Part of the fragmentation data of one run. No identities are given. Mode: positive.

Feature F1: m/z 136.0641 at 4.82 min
{"mz": [136.0639, 91.0556, 118.0667, 119.0374, 123.0323, 119.0506, 94.0415, 112.9989, 123.0600, 56.9488, 107.8505, 53.9607, 60.9894],
 "int": [100, 16, 15, 4, 2, 2, 2, 2, 2, 2, 2, 2, 1]}

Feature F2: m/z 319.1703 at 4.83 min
{"mz": [148.0779, 166.0888, 194.0841, 273.1631, 106.0668, 301.1588, 134.0624, 124.0777, 176.0737, 132.0828, 273.1379, 319.1690, 120.0833, 107.0746, 89.0941, 135.1187, 135.0700, 307.8537],
 "int": [100, 81, 31, 22, 18, 13, 8, 8, 6, 6, 4, 4, 4, 3, 3, 3, 3, 3]}

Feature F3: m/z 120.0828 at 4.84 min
{"mz": [120.0826, 103.0558, 93.0712, 91.0552],
 "int": [100, 32, 12, 3]}

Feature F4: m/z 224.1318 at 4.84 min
{"mz": [224.1315, 93.0713, 165.0573, 79.0555, 91.0556, 121.0666, 58.0662, 119.0514, 95.0506, 60.0818, 113.9657, 77.0397, 155.9768, 103.0560, 200.9758, 53.0397, 105.0461, 159.9722, 141.9608, 97.9701, 196.0714],
 "int": [100, 77, 35, 27, 23, 22, 15, 9, 8, 8, 6, 6, 4, 4, 3, 3, 3, 2, 2, 2, 2]}

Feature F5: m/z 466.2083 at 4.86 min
{"mz": [180.1046, 303.1747, 124.0774, 138.0933, 79.0554, 121.0901, 120.0834, 95.0870],
 "int": [100, 33, 22, 9, 7, 6, 6, 5]}

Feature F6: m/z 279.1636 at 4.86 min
{"mz": [149.0257, 201.0494, 219.0602, 57.0710, 173.0539, 121.0305, 107.0870, 249.2865, 194.9525],
 "int": [100, 14, 13, 5, 5, 4, 2, 2, 2]}

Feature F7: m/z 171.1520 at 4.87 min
{"mz": [72.0455, 89.0723, 171.1517, 83.0868, 55.0553, 100.1134, 111.0818, 107.0872, 148.9798, 130.9678, 115.1507, 53.0320],
 "int": [100, 90, 81, 27, 24, 10, 5, 5, 4, 4, 3, 3]}

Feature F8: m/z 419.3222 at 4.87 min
{"mz": [71.0867, 149.0257, 85.1025, 57.0710, 167.0366, 182.1930, 148.9467, 127.1502, 152.1634],
 "int": [100, 75, 55, 49, 4, 4, 3, 3, 3]}

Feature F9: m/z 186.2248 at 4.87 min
{"mz": [186.2245, 130.1610, 119.9770, 116.9535, 118.9694, 57.0709, 100.9686, 74.0975, 59.9416, 121.0457, 158.9248, 182.1581, 103.9395, 52.0392],
 "int": [100, 20, 11, 9, 9, 8, 8, 6, 3, 3, 3, 3, 3, 2]}

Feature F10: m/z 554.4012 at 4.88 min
{"mz": [70.0662, 229.1580, 86.0978, 199.1843, 227.1790, 72.0818, 276.0179, 369.7958, 360.7731, 460.6555, 236.8461, 88.9895, 55.9554],
 "int": [100, 76, 53, 17, 16, 14, 7, 7, 7, 6, 6, 6, 5]}

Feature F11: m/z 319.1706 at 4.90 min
{"mz": [148.0779, 166.0889, 273.1634, 194.0838, 301.1592, 106.0668, 134.0620, 176.0738, 149.0857, 124.0777, 139.0184, 108.0825],
 "int": [100, 76, 33, 32, 21, 19, 9, 8, 7, 6, 6, 5]}

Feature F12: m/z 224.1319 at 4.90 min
{"mz": [224.1315, 93.0713, 165.0572, 79.0554, 91.0556, 121.0667, 58.0663, 60.0819, 95.0505, 119.0508, 77.0397, 113.9654, 72.0820, 200.9753, 141.9609, 155.9771, 53.0396, 103.0558, 137.9656, 159.9713, 105.0466, 56.9433, 192.2205],
 "int": [100, 75, 38, 28, 25, 19, 14, 10, 7, 6, 6, 6, 5, 4, 3, 3, 3, 3, 2, 2, 2, 2, 2]}

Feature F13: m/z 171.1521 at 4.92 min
{"mz": [72.0455, 89.0723, 171.1517, 83.0868, 55.0554, 100.1135, 148.9794, 142.1485, 130.9682, 111.0820, 127.0461, 98.0990],
 "int": [100, 78, 73, 25, 25, 12, 11, 5, 5, 4, 3, 3]}

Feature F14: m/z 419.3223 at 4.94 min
{"mz": [71.0867, 149.0256, 85.1024, 57.0710, 127.1502, 265.1490, 374.2571, 93.1294],
 "int": [100, 90, 60, 52, 6, 5, 5, 3]}

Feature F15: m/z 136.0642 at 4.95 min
{"mz": [136.0639, 91.0557, 118.0670, 119.0372, 94.0417],
 "int": [100, 17, 15, 6, 3]}

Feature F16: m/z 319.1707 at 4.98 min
{"mz": [148.0778, 166.0887, 194.0838, 273.1629, 301.1582, 99.0456, 106.0667, 134.0617, 97.0662, 135.0692, 105.0293, 145.9067, 71.0661],
 "int": [100, 96, 41, 30, 16, 16, 16, 15, 14, 9, 8, 7, 6]}

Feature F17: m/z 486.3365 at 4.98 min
{"mz": [86.0977, 200.1423, 155.1204, 341.2228, 228.1371, 183.1156, 259.2040, 141.1046, 146.1194, 69.0710, 87.0566, 219.8462, 392.7225, 134.1441, 129.8501, 50.9648],
 "int": [100, 36, 15, 15, 13, 8, 8, 7, 7, 6, 5, 5, 5, 5, 5, 5]}

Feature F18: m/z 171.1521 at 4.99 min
{"mz": [72.0455, 89.0722, 171.1518, 55.0554, 83.0868, 100.1136, 148.9792, 130.9681, 113.1082, 111.0817, 79.0554, 67.0550],
 "int": [100, 93, 70, 24, 22, 11, 8, 5, 5, 4, 4, 3]}

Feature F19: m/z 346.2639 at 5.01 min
{"mz": [60.0455, 346.2629, 173.1193, 123.9274, 160.1349, 155.1102, 63.0791, 150.0042, 105.1242, 62.0372],
 "int": [100, 14, 11, 7, 7, 7, 6, 6, 6, 6]}

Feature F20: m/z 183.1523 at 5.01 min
{"mz": [72.0819, 57.0710, 113.9654, 156.1408, 100.0772, 56.9434, 55.0554, 97.9706, 72.9382, 141.9611, 131.9762],
 "int": [100, 15, 12, 6, 4, 3, 3, 3, 3, 2, 2]}

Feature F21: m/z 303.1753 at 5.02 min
{"mz": [180.1046, 124.0776, 120.0826, 138.0934, 96.0824, 137.0611, 110.0985, 303.1733, 182.9345, 93.0717, 171.8680],
 "int": [100, 35, 14, 11, 7, 6, 5, 5, 4, 3, 3]}

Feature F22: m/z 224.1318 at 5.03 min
{"mz": [224.1315, 93.0713, 165.0571, 79.0555, 121.0666, 91.0557, 58.0663, 60.0819, 113.9655, 119.0509, 95.0506, 141.9609, 77.0396, 155.9776, 56.9432, 200.9763, 103.0559, 105.0464, 53.0397, 97.9702, 177.9585, 114.9500, 159.9711],
 "int": [100, 77, 31, 24, 22, 21, 15, 11, 7, 7, 5, 5, 4, 4, 3, 2, 2, 2, 2, 2, 2, 2, 2]}

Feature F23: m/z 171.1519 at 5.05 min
{"mz": [72.0455, 89.0723, 171.1516, 83.0868, 55.0553, 100.1135, 125.0976, 111.0819, 89.9412, 55.0531],
 "int": [100, 85, 77, 25, 24, 9, 7, 6, 4, 3]}

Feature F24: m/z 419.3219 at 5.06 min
{"mz": [71.0866, 149.0256, 57.0710, 85.1025],
 "int": [100, 89, 56, 55]}

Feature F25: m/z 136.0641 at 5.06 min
{"mz": [136.0638, 91.0556, 118.0671, 119.0371, 119.0510, 100.9144, 114.9016],
 "int": [100, 17, 12, 4, 2, 2, 2]}

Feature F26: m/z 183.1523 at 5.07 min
{"mz": [72.0818, 113.9655, 57.0710, 156.1409, 56.9433, 97.9701, 141.9608, 100.0770, 72.9382, 131.9763, 55.0553, 85.0659],
 "int": [100, 23, 13, 6, 6, 5, 3, 3, 3, 3, 2, 2]}

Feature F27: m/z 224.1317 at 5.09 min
{"mz": [224.1313, 93.0713, 165.0571, 79.0554, 91.0555, 121.0667, 58.0662, 113.9658, 60.0819, 119.0510, 77.0397, 95.0504, 155.9773, 141.9608, 56.9434, 53.0396, 137.9663, 159.9719, 97.9705, 72.9384],
 "int": [100, 70, 35, 25, 25, 20, 17, 9, 9, 7, 5, 5, 4, 4, 2, 2, 2, 2, 2, 2]}

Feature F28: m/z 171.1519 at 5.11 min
{"mz": [72.0455, 89.0723, 171.1517, 55.0553, 83.0867, 100.1135, 89.9412, 148.9797, 109.1028, 86.0980, 137.1709, 72.0820, 78.9453],
 "int": [100, 79, 68, 25, 19, 8, 7, 6, 4, 4, 3, 3, 3]}

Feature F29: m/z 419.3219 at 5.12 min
{"mz": [71.0866, 149.0256, 85.1024, 57.0710, 231.8962, 121.0303, 166.9443, 189.8893, 382.4324, 176.0009, 172.2082, 53.0543],
 "int": [100, 80, 56, 49, 4, 4, 3, 3, 3, 3, 3, 2]}

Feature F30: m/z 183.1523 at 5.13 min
{"mz": [72.0819, 113.9654, 57.0710, 97.9702, 56.9433, 72.9383, 141.9609, 156.1406, 159.9717, 131.9763, 100.0771, 55.0553, 123.0823],
 "int": [100, 30, 14, 7, 7, 6, 6, 6, 5, 5, 3, 3, 2]}

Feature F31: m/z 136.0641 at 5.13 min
{"mz": [136.0639, 91.0556, 118.0670, 119.0369, 119.0506, 109.9718, 52.0404],
 "int": [100, 17, 12, 7, 2, 1, 1]}

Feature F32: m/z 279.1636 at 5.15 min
{"mz": [149.0256, 219.0607, 201.0496, 121.0302, 57.0710, 173.0547, 187.7787, 201.0327],
 "int": [100, 19, 13, 4, 4, 3, 2, 2]}

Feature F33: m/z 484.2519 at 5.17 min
{"mz": [359.1652, 180.1046, 166.0887, 152.0726, 110.0618, 331.1704, 271.1470, 303.1758, 82.0664, 124.0779, 198.1170, 164.0723, 388.4385, 138.0947],
 "int": [100, 48, 31, 29, 24, 20, 17, 15, 8, 8, 8, 7, 6, 5]}

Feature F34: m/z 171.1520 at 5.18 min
{"mz": [72.0454, 89.0722, 171.1517, 83.0866, 55.0553, 100.1135, 148.9796, 142.1488, 111.0825, 89.9412, 161.0118, 109.1029, 101.9182, 125.8461, 103.1062],
 "int": [100, 85, 69, 28, 19, 11, 8, 7, 6, 4, 4, 4, 4, 3, 3]}

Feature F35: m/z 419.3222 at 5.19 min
{"mz": [71.0866, 149.0256, 85.1025, 57.0710, 127.1503, 69.0711, 352.8998, 105.9512],
 "int": [100, 80, 56, 54, 5, 4, 4, 4]}

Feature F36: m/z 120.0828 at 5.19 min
{"mz": [120.0826, 103.0559, 93.0713, 107.9352, 116.8389],
 "int": [100, 44, 13, 4, 4]}

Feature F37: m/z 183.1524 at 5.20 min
{"mz": [72.0819, 113.9654, 57.0710, 56.9433, 97.9704, 141.9603, 72.9382, 156.1407, 131.9763, 159.9713, 123.0823, 100.0770, 118.9691, 95.0871, 55.0554],
 "int": [100, 51, 13, 12, 11, 9, 8, 7, 6, 5, 4, 3, 3, 2, 2]}

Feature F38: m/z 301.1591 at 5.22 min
{"mz": [301.1593, 273.1639, 214.1495, 213.1420, 213.1063, 120.0827, 73.0984, 52.9332],
 "int": [100, 18, 14, 9, 7, 6, 5, 4]}

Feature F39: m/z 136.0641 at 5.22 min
{"mz": [136.0639, 91.0556, 118.0669, 119.0371, 119.0506, 105.0718, 82.9672, 93.0858, 52.0796, 72.0389, 118.0085],
 "int": [100, 13, 12, 4, 3, 2, 1, 1, 1, 1, 1]}

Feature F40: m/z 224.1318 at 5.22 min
{"mz": [224.1314, 93.0713, 165.0572, 79.0554, 91.0555, 121.0667, 58.0663, 60.0819, 113.9656, 119.0509, 141.9607, 95.0503, 103.0555, 155.9769, 77.0396, 159.9717, 177.9592, 200.9755, 105.0466, 97.9701, 156.9853, 53.0397, 162.0834, 55.0190, 80.8834],
 "int": [100, 73, 39, 27, 24, 23, 18, 12, 11, 8, 7, 5, 4, 4, 4, 4, 3, 3, 3, 3, 2, 2, 2, 2, 1]}

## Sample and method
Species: Mus musculus
Acquired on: Q Exactive
Study: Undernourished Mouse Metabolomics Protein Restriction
